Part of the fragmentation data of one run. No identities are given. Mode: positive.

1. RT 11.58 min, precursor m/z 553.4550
258.9275; 3
304.1765; 1
309.2405; 3
315.1154; 3
371.3032; 2
384.1778; 2
412.1154; 7
418.9211; 100
419.9041; 19
420.0959; 17
420.9904; 6
436.1452; 2
511.7722; 6
523.0532; 4
524.3046; 6
533.2415; 2
536.0272; 3
536.5024; 25
536.8965; 5
544.0868; 3

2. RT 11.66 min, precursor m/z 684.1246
282.1907; 3
353.1037; 100
354.1073; 16
355.0271; 2
373.0728; 1
426.2340; 1
630.5919; 2
648.5285; 4
648.7057; 1
649.6628; 4
666.6658; 68
667.5624; 30

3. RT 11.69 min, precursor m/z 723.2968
217.0531; 2
267.0529; 2
313.1116; 57
314.1175; 7
321.0153; 2
335.0969; 3
347.0842; 1
348.9281; 2
353.0751; 10
354.1189; 2
391.0421; 100
392.0766; 22
393.0848; 30
394.0341; 3
397.1409; 5
410.1399; 2
412.2336; 2
412.8657; 2
423.0837; 2
424.0614; 2
432.0529; 1
466.3193; 1
512.1251; 2
545.3042; 1
551.4086; 2
631.3308; 3
648.2932; 4
677.3725; 2
677.5659; 1
688.4049; 1
703.4528; 4
704.3948; 4
705.5413; 6
706.5232; 2
721.2363; 3
721.5175; 8

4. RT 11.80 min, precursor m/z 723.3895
263.0329; 20
264.8658; 19
313.1308; 71
314.1259; 22
333.9963; 27
335.0014; 46
336.1587; 27
352.1174; 17
391.1003; 30
392.0558; 35
394.0510; 35
398.1021; 33
422.1908; 31
423.1543; 17
442.1084; 26
443.0648; 19
459.1252; 36
465.1215; 26
467.9593; 18
494.1780; 35
527.1357; 22
616.3060; 33
623.4273; 22
627.2502; 100
664.3657; 17
678.4140; 50
687.5715; 22
689.4490; 25
692.2449; 32
703.4668; 62
704.4728; 69
705.3376; 31
705.6219; 42
706.5272; 52
707.5850; 23
721.5515; 100

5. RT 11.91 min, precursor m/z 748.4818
228.1156; 79
300.1792; 31
336.1157; 62
339.2018; 36
350.8345; 25
352.0218; 33
378.9600; 55
421.0843; 24
436.1488; 25
450.0102; 27
466.2014; 45
471.1822; 25
493.2402; 24
508.0532; 29
518.3342; 27
535.3345; 26
562.9916; 24
563.2059; 36
579.5233; 39
581.1844; 39
619.1475; 30
631.2181; 26
659.2827; 27
667.0851; 24
684.7408; 27
686.3354; 36
695.1838; 25
703.5195; 47
712.3704; 38
713.3965; 26
719.7724; 25
729.1911; 54
729.6440; 32
730.4655; 97
731.4606; 100
732.5611; 44

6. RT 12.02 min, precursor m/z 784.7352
323.1155; 28
336.9905; 37
387.0487; 29
403.0291; 61
416.8451; 42
418.9057; 27
427.9908; 27
430.9908; 24
472.0072; 70
503.0080; 25
526.5217; 42
559.2523; 46
580.4282; 29
595.2827; 33
598.3583; 77
599.3519; 38
600.4964; 41
602.3979; 32
610.0228; 40
613.3989; 35
637.1622; 28
664.2410; 45
665.6155; 27
688.4288; 30
722.5106; 51
732.2599; 39
737.1804; 29
738.3138; 25
740.4934; 52
749.2853; 33
765.5791; 43
766.2261; 33
766.6144; 100
767.3666; 89
767.6569; 30
768.4985; 72

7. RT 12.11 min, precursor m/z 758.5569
283.0837; 100
284.1011; 28
308.8967; 7
375.0846; 5
391.1882; 6
427.0559; 7
429.0127; 10
459.0683; 12
482.2084; 5
498.2411; 6
503.1430; 22
528.2768; 9
571.3034; 5
575.5226; 8
600.3762; 8
601.4591; 6
619.3749; 6
653.2097; 10
685.3973; 6
691.2095; 5
696.4280; 6
697.3353; 5
698.5544; 5
713.2716; 5
721.5315; 8
722.4892; 8
738.5754; 8
738.9009; 5
739.3683; 20
740.6309; 21
741.1564; 25
741.5020; 38
742.1333; 6
742.4721; 9
749.3970; 6
756.5575; 26

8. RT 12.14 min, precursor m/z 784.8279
283.1116; 100
311.1469; 17
352.9310; 17
369.0274; 19
388.2406; 17
388.9906; 32
403.0547; 29
421.0501; 31
455.2095; 25
457.1467; 19
502.9754; 32
505.1692; 22
527.0922; 28
575.3255; 31
591.3563; 28
600.2931; 69
701.0327; 18
705.3662; 18
722.4921; 61
725.3913; 42
726.4202; 23
727.3571; 22
737.0593; 19
737.4422; 20
738.5749; 20
740.4984; 20
742.2711; 21
749.1474; 17
750.1914; 35
765.1730; 29
765.4717; 46
766.4973; 27
767.3714; 28
767.6174; 41
768.7223; 28
782.8346; 18

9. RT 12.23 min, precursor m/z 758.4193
283.1674; 14
284.2670; 9
318.1013; 9
384.9840; 14
386.0055; 14
387.0033; 20
388.9208; 15
391.1010; 16
393.0527; 14
394.0861; 9
401.0345; 36
401.9855; 13
429.0843; 9
457.0844; 8
463.0960; 86
500.2652; 9
553.1205; 9
574.1305; 10
597.0242; 10
617.5532; 9
623.6815; 12
631.2406; 9
662.3605; 13
672.4597; 10
677.2583; 9
710.9330; 9
711.3034; 16
727.4260; 10
728.6019; 15
729.4332; 9
738.4674; 15
739.5082; 47
740.6190; 61
741.4243; 47
742.5837; 10
756.5704; 100

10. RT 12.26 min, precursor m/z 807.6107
309.1906; 42
375.0660; 37
377.1103; 25
391.0245; 71
393.2104; 27
407.0543; 24
421.2453; 28
422.9988; 33
424.0451; 25
455.1322; 25
462.9866; 26
477.1713; 31
523.2354; 43
551.2906; 32
580.2720; 33
625.3886; 91
626.4726; 24
667.2750; 34
725.3221; 60
728.4525; 37
747.4661; 31
749.4332; 51
754.5543; 32
761.2662; 46
763.5121; 34
764.2327; 26
772.3835; 37
773.5499; 53
777.5770; 48
788.5995; 37
789.3743; 80
789.5449; 44
790.4708; 80
791.1158; 27
791.4857; 52
805.4227; 100

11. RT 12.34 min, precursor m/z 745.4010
325.0130; 14
328.1468; 19
335.0678; 22
336.9594; 18
375.0511; 14
390.9130; 19
432.1106; 13
433.0047; 62
447.1452; 39
463.0992; 100
464.0998; 40
465.0406; 23
489.1511; 84
490.1809; 28
491.2570; 16
573.1812; 17
602.3573; 19
603.1160; 20
603.5089; 31
606.3647; 17
615.3724; 17
657.3774; 46
659.3506; 14
663.2634; 20
664.3606; 76
665.3746; 15
666.6451; 16
696.3146; 15
699.4361; 22
707.5158; 14
713.5491; 17
725.4286; 47
726.5095; 72
727.4167; 65
728.5286; 47
743.4924; 18

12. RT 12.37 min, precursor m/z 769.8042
298.3361; 20
309.0818; 32
317.0222; 35
348.9493; 31
373.9557; 18
384.9856; 21
388.0188; 26
400.9345; 30
403.0578; 42
405.0911; 19
406.9893; 36
407.3727; 19
486.4807; 19
487.1157; 26
489.1024; 34
523.0465; 19
552.1058; 18
553.1365; 24
569.4115; 23
677.6484; 23
683.4332; 49
685.2273; 29
687.3922; 22
712.1968; 21
722.0788; 25
723.2905; 58
734.2111; 24
738.4072; 46
750.1967; 23
750.3985; 31
750.6456; 39
751.4408; 72
752.4382; 100
752.6269; 36
753.4192; 26
753.6489; 22

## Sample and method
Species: Fungi
MS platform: amaZon X
Preparation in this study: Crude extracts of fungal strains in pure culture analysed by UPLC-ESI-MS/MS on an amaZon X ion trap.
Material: crude extract of pure fungal culture
Method: UPLC-ESI-MS/MS, amaZon X
Setting: root endosphere isolate
Dataset: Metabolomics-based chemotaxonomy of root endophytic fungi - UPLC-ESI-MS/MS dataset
